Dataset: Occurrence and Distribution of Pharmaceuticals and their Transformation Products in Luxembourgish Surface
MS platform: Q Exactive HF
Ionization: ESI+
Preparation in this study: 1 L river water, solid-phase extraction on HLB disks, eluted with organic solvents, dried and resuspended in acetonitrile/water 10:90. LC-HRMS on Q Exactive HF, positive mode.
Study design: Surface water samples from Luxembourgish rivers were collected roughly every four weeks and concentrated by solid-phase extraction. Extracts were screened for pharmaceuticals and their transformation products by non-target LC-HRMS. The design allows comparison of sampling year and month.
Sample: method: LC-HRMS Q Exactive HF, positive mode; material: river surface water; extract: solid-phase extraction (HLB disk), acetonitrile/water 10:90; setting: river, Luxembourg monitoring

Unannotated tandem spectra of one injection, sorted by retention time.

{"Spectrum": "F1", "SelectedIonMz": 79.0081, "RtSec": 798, "peaks": [[61.0109, 35], [62.0187, 8], [63.9979, 100]]}

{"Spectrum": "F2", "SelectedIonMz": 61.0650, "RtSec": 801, "peaks": [[61.0109, 35], [61.0399, 31], [61.0650, 100], [61.0844, 13]]}

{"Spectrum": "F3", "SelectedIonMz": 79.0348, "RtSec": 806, "peaks": [[61.0109, 35], [62.0187, 9], [63.9979, 100]]}

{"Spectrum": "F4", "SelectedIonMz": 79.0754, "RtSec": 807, "peaks": [[61.0109, 35], [62.0187, 8], [63.9979, 100]]}

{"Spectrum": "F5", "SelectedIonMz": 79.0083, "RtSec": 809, "peaks": [[61.0108, 34], [62.0187, 8], [63.9979, 100]]}

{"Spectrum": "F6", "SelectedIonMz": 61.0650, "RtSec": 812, "peaks": [[61.0109, 33], [61.0399, 29], [61.0651, 100], [61.0844, 13]]}

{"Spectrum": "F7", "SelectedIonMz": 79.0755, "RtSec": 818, "peaks": [[61.0108, 34], [62.0187, 8], [63.9979, 100]]}

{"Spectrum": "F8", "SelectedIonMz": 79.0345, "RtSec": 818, "peaks": [[61.0109, 34], [62.0187, 8], [63.9979, 100]]}

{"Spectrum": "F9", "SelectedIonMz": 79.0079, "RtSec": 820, "peaks": [[61.0108, 34], [62.0187, 9], [63.9979, 100]]}

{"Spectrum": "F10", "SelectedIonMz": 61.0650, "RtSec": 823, "peaks": [[61.0109, 39], [61.0399, 33], [61.0650, 100], [61.0872, 1]]}

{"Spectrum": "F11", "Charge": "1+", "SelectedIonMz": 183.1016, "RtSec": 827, "peaks": [[95.0857, 22], [99.0443, 34], [109.1014, 18], [119.0857, 16], [123.0807, 42], [137.0963, 47], [151.0215, 38], [155.0857, 30], [165.0913, 50], [183.1019, 100]]}

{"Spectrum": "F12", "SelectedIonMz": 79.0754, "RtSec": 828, "peaks": [[61.0108, 34], [62.0186, 8], [63.9979, 100]]}

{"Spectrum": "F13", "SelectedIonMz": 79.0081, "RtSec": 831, "peaks": [[61.0108, 35], [62.0187, 8], [63.9979, 100]]}

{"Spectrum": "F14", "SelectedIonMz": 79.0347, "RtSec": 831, "peaks": [[61.0108, 35], [62.0187, 9], [63.9979, 100]]}

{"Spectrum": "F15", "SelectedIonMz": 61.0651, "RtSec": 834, "peaks": [[61.0109, 34], [61.0399, 30], [61.0650, 100]]}

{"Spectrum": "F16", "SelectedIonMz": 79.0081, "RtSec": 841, "peaks": [[61.0108, 34], [62.0186, 8], [63.9979, 100]]}

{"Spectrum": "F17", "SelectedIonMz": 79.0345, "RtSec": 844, "peaks": [[61.0108, 35], [62.0187, 8], [63.9979, 100]]}

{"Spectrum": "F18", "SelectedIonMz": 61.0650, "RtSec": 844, "peaks": [[61.0109, 31], [61.0399, 30], [61.0650, 100], [61.0873, 1]]}

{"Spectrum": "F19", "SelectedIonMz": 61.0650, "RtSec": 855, "peaks": [[61.0109, 30], [61.0399, 28], [61.0650, 100], [61.0872, 1]]}

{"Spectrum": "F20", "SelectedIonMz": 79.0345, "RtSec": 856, "peaks": [[61.0108, 35], [62.0186, 8], [63.9979, 100]]}

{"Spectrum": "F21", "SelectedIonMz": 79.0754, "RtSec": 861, "peaks": [[61.0108, 34], [62.0187, 8], [63.9979, 100]]}

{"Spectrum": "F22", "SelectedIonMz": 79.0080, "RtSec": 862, "peaks": [[61.0109, 33], [62.0187, 8], [63.9979, 100]]}

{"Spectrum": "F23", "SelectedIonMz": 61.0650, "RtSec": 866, "peaks": [[61.0109, 27], [61.0399, 24], [61.0650, 100], [61.0873, 1]]}

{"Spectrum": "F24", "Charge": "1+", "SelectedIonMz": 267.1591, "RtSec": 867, "peaks": [[69.0336, 14], [83.0493, 14], [175.1121, 13], [203.1435, 31], [221.1175, 14], [221.1539, 25], [231.1381, 17], [249.1122, 14], [249.1478, 37], [267.1577, 100]]}

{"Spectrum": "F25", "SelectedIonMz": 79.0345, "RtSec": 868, "peaks": [[61.0109, 33], [62.0187, 8], [63.9979, 100]]}

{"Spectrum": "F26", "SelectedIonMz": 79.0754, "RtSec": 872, "peaks": [[61.0108, 35], [62.0186, 8], [63.9979, 100]]}

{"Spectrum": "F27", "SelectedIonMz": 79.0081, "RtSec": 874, "peaks": [[61.0109, 35], [62.0187, 8], [63.9979, 100]]}

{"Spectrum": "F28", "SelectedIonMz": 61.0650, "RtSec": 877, "peaks": [[61.0109, 23], [61.0399, 24], [61.0650, 100]]}

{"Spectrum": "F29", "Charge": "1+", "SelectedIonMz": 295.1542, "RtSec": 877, "peaks": [[97.0651, 45], [123.0807, 35], [189.1277, 42], [217.1226, 100], [231.1384, 65], [235.1332, 58], [249.1488, 77], [259.1331, 85], [277.1432, 89], [295.1526, 98]]}

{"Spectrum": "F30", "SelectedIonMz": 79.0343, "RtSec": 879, "peaks": [[61.0109, 34], [62.0187, 9], [63.9979, 100]]}

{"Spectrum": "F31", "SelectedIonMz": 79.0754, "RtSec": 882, "peaks": [[61.0108, 34], [62.0187, 8], [63.9979, 100]]}

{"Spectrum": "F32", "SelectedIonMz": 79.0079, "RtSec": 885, "peaks": [[61.0108, 35], [62.0187, 8], [63.9979, 100]]}

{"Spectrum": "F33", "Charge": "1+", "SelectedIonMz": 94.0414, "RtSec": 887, "peaks": [[53.0389, 1], [65.0388, 3], [66.0466, 17], [92.0578, 2], [94.0416, 100]]}

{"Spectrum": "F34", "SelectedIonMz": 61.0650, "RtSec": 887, "peaks": [[61.0109, 22], [61.0399, 23], [61.0650, 100]]}

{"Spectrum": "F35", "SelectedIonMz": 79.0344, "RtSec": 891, "peaks": [[61.0108, 35], [62.0186, 9], [63.9979, 100]]}

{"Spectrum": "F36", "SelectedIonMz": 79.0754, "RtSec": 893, "peaks": [[61.0109, 34], [62.0187, 8], [63.9979, 100]]}

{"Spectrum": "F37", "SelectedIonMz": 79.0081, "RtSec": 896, "peaks": [[61.0108, 34], [62.0187, 8], [63.9979, 100]]}

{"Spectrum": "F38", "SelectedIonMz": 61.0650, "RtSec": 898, "peaks": [[61.0109, 21], [61.0399, 21], [61.0650, 100]]}

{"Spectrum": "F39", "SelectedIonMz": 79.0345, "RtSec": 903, "peaks": [[61.0109, 34], [62.0187, 8], [63.9979, 100]]}

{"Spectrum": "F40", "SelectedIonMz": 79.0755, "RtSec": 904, "peaks": [[61.0108, 35], [62.0187, 8], [63.9979, 100]]}

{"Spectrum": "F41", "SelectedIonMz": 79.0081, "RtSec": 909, "peaks": [[61.0108, 34], [62.0186, 8], [63.9979, 100]]}

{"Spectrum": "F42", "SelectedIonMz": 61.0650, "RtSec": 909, "peaks": [[61.0109, 18], [61.0399, 16], [61.0650, 100]]}

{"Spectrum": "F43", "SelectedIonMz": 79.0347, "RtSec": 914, "peaks": [[61.0108, 34], [62.0187, 9], [63.9979, 100]]}

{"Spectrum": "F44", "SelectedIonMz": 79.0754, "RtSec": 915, "peaks": [[61.0109, 35], [62.0187, 9], [63.9979, 100]]}

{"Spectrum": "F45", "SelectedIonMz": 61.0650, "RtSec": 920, "peaks": [[61.0109, 20], [61.0399, 18], [61.0650, 100]]}

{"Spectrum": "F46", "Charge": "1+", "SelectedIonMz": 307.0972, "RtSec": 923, "peaks": [[95.0857, 40], [123.0808, 47], [150.0917, 50], [235.0606, 53], [261.1470, 49], [271.1690, 51], [289.1396, 69], [289.1573, 38], [289.1803, 93], [307.0981, 100]]}

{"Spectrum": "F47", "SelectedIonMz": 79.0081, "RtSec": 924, "peaks": [[61.0109, 34], [62.0187, 8], [63.9979, 100]]}

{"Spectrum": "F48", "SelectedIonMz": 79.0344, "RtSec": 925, "peaks": [[61.0109, 35], [62.0187, 8], [63.9979, 100]]}

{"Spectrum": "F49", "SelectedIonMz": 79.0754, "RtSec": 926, "peaks": [[61.0109, 33], [62.0187, 8], [63.9979, 100]]}

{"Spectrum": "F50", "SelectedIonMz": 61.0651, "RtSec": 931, "peaks": [[61.0109, 26], [61.0399, 20], [61.0650, 100]]}

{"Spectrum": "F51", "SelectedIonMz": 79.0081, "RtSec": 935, "peaks": [[61.0109, 35], [62.0187, 8], [63.9979, 100]]}

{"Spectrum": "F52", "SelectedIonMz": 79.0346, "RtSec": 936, "peaks": [[61.0108, 34], [62.0187, 8], [63.9979, 100]]}

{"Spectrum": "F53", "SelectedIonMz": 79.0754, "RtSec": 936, "peaks": [[61.0109, 35], [62.0187, 9], [63.9979, 100]]}

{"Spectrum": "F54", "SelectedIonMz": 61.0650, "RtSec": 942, "peaks": [[61.0109, 17], [61.0399, 16], [61.0650, 100]]}

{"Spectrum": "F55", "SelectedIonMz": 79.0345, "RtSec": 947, "peaks": [[61.0108, 35], [62.0186, 8], [63.9979, 100]]}

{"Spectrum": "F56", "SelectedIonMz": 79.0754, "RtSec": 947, "peaks": [[61.0109, 35], [62.0187, 8], [63.9979, 100]]}

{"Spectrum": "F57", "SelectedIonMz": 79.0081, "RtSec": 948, "peaks": [[61.0109, 34], [62.0187, 8], [63.9979, 100]]}

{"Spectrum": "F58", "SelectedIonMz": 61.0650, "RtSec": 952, "peaks": [[61.0109, 21], [61.0399, 16], [61.0650, 100]]}

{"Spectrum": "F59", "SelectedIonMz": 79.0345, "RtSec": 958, "peaks": [[61.0109, 34], [62.0187, 8], [63.9979, 100]]}

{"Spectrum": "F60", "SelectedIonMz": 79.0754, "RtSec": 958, "peaks": [[61.0109, 35], [62.0187, 8], [63.9979, 100]]}
